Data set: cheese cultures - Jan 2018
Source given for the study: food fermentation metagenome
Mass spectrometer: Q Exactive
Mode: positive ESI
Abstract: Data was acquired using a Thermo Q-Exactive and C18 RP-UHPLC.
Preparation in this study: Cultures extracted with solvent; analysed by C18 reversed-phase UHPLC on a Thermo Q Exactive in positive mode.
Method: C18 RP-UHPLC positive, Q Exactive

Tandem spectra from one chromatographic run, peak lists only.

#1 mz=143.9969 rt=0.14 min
strong (>30%): 84.9598 120.0235 122.0191
medium (5-30%): 79.0180 88.0232 97.0075 102.9702 120.9807 121.9661
weak (<5%): 56.9652 70.0129 78.9972 102.0130

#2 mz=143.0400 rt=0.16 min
strong (>30%): 79.0180 84.9598 120.0236
medium (5-30%): 88.0231 97.0076 102.0129 102.9702 120.9807
weak (<5%): 56.9653 70.0128 72.9374 78.9972 113.9635 125.9862 143.0396

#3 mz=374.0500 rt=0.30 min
strong (>30%): 229.0494 247.0598
medium (5-30%): 259.0600 265.0698 277.0699 287.0908
weak (<5%): 172.0275 190.0382 248.0616 270.0764 304.9954

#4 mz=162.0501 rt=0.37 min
strong (>30%): 84.9597
medium (5-30%): 56.9652 88.9525 88.9684 97.0075 102.9703 111.0233 115.9538 116.9717 120.9806 125.9859 128.9506 130.0078 138.0341 140.0298 143.9969 146.9614 148.0183 162.0507
weak (<5%): 72.9373 114.9560 120.0235 132.9670 133.9644 139.0186

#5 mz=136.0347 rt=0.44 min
strong (>30%): 113.0187 122.0191
medium (5-30%): 55.9348 72.9374 76.9331 90.9477 91.0542 97.0075 99.0033 117.9592 136.0349
weak (<5%): 70.9422 84.9597 89.9397 94.9435 107.9507 109.0756

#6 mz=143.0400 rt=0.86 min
strong (>30%): 79.0180 84.9598 120.0235
medium (5-30%): 70.0128 88.0231 97.0076 102.0129 102.9702 120.9808
weak (<5%): 56.9652 72.9374 78.9971 90.9478 113.9637 143.0396

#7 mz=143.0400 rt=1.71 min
strong (>30%): 79.0180 84.9598 120.0235
medium (5-30%): 70.0128 88.0231 97.0076 102.0130 102.9702 120.9807
weak (<5%): 56.9652 72.9373 78.9971 90.9478 113.9636 125.9865 143.0398

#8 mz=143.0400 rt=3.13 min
strong (>30%): 84.9598 120.0236
medium (5-30%): 79.0181 88.0232 97.0077 102.0130 102.9703 120.9809
weak (<5%): 56.9652 70.0129 72.9374 78.9972 113.9637 143.0397

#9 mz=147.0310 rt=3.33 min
strong (>30%): 97.0076 123.9645 124.0149 128.9508
medium (5-30%): 55.9349 64.9276 88.9526 88.9685 120.0238 122.0193 123.0227 130.0081 130.0288 142.0255
weak (<5%): 70.9581 72.9374 78.9973 86.9557 87.9447 90.9480 102.0132 105.9541 106.9631 128.9711 147.0310

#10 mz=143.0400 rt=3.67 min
strong (>30%): 79.0181 84.9598 88.0232 120.0236
medium (5-30%): 56.9653 70.0129 97.0076 102.0130 102.9703
weak (<5%): 60.9581 78.9972 97.0285 120.9808 143.0395

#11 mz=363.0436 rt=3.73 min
strong (>30%): 208.0387 353.0593 363.0445
medium (5-30%): 84.9600 226.0497 317.0371 323.0553 335.0485
weak (<5%): 74.0099 96.9144 140.8937 354.0630

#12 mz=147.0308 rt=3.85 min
strong (>30%): 123.9643 124.0149
medium (5-30%): 64.9277 78.9970 88.9526 97.0077 120.0236 122.0192 123.0226 128.9504 130.0079 142.0249
weak (<5%): 55.9348 64.9551 105.9547 125.0189 147.0309
